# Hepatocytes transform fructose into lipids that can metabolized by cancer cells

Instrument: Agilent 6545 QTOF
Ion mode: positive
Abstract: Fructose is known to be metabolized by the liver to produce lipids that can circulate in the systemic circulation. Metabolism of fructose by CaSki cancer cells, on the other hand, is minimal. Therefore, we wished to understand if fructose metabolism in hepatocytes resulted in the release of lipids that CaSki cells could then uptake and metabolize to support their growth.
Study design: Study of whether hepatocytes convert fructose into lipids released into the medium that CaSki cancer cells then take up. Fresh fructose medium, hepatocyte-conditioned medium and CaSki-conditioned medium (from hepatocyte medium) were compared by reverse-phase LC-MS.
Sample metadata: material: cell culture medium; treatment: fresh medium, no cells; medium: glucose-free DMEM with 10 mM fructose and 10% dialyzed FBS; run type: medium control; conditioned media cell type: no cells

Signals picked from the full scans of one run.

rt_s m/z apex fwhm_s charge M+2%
38 528.9 9.1e2 37 - -
76 384.8 2.8e3 4 - -
76 485.4 2.5e3 4 1 -
77 385.3 1.3e3 3 - -
77 361.3 7.1e2 5 - -
77 1171.3 1.1e3 4 1 -
78 1149.3 2.1e3 4 1 19
78 990.4 2.1e3 4 1 16
78 973.3 2.1e3 4 1 -
78 995.3 1.0e3 5 1 -
79 258.1 6.8e3 4 1 -
79 202.2 3.2e3 1 1 -
80 192.2 3.1e3 1 1 -
80 185.1 1.2e3 2 - -
80 152.1 9.7e2 2 - -
80 233.1 7.6e2 5 - -
80 166.1 6.5e2 3 - -
80 316.2 3.6e3 1 - -
80 402.1 2.2e3 4 1 -
80 315.1 1.2e3 3 - -
80 153.1 8.2e2 5 - -
80 239.2 8.1e2 2 - -
80 171.1 7.9e2 3 - -
80 330.2 7.3e2 6 - -
80 151.1 6.7e2 3 - -
81 175.1 7.5e3 3 1 -
81 169.1 3.9e3 2 - -
81 242.9 1.4e3 2 - -
81 162.1 1.3e3 3 - -
81 151.1 1.1e3 4 - -
81 194.1 1.1e3 4 - -
81 182.1 9.7e2 4 - -
81 302.2 7.0e2 5 - -
81 196.1 6.5e2 5 - -
81 191.1 2.6e3 3 - -
81 154.1 1.6e3 5 - -
81 349.2 1.5e3 2 - -
81 344.2 1.5e3 3 - -
81 305.2 1.4e3 2 - -
81 165.1 1.3e3 4 - -
81 164.1 7.8e2 4 - -
81 156.1 7.5e2 3 - -
81 167.1 7.1e2 9 - -
81 174.1 6.6e2 5 - -
81 216.1 6.5e2 4 - -
82 203.1 7.0e3 2 1 5
82 192.2 4.6e3 3 - -
82 174.1 1.9e3 3 - -
82 180.1 1.3e3 2 - -
82 564.4 1.2e3 7 1 -
82 166.1 1.1e3 8 - -
82 188.1 1.0e3 7 - -
82 169.1 9.2e2 3 - -
82 150.1 8.0e2 6 - -
82 164.1 7.5e2 4 - -
82 208.1 6.9e2 5 - -
82 178.1 6.7e2 3 - -
82 179.1 6.4e2 5 - -
82 166.1 4.0e3 5 1 17
82 275.1 2.3e3 3 - -
82 319.1 1.2e3 3 - -
82 371.2 1.2e3 3 - -
82 363.2 1.1e3 3 - -
82 217.0 9.3e2 5 - -
82 152.1 7.3e2 5 - -
82 599.4 6.6e2 4 - -
83 280.1 3.5e3 3 1 -
83 231.1 2.3e3 6 1 -
83 327.2 2.3e3 3 - -
83 154.1 1.4e3 6 - -
83 153.1 1.1e3 5 - -
83 300.1 6.7e2 5 - -
83 203.1 6.5e3 4 1 5
83 191.0 6.3e3 4 - -
83 219.1 2.6e3 2 - -
83 197.1 1.8e3 3 - -
83 214.1 1.4e3 3 - -
83 253.1 1.1e3 4 1 -
83 297.1 8.1e2 5 - -
84 226.0 9.7e2 4 - -
84 608.4 8.2e2 7 - -
84 393.2 4.5e3 3 - -
84 164.0 2.6e3 3 1 -
84 194.1 1.3e3 7 - -
85 349.2 7.4e3 3 1 4
85 162.1 4.3e3 4 - -
85 437.2 3.3e3 5 1 -
85 520.3 2.0e3 7 1 -
85 481.3 1.9e3 5 1 -
85 219.1 1.6e3 4 - -
85 195.1 9.5e2 6 - -
85 379.2 8.4e2 6 - -
85 249.1 7.4e2 4 - -
85 318.2 6.9e2 6 - -
85 363.2 6.4e2 2 - -
85 176.1 1.2e4 4 1 -
85 525.3 1.3e3 5 1 -
85 183.1 9.1e2 4 - -
85 235.2 7.6e2 5 - -
86 393.2 5.2e3 2 1 -
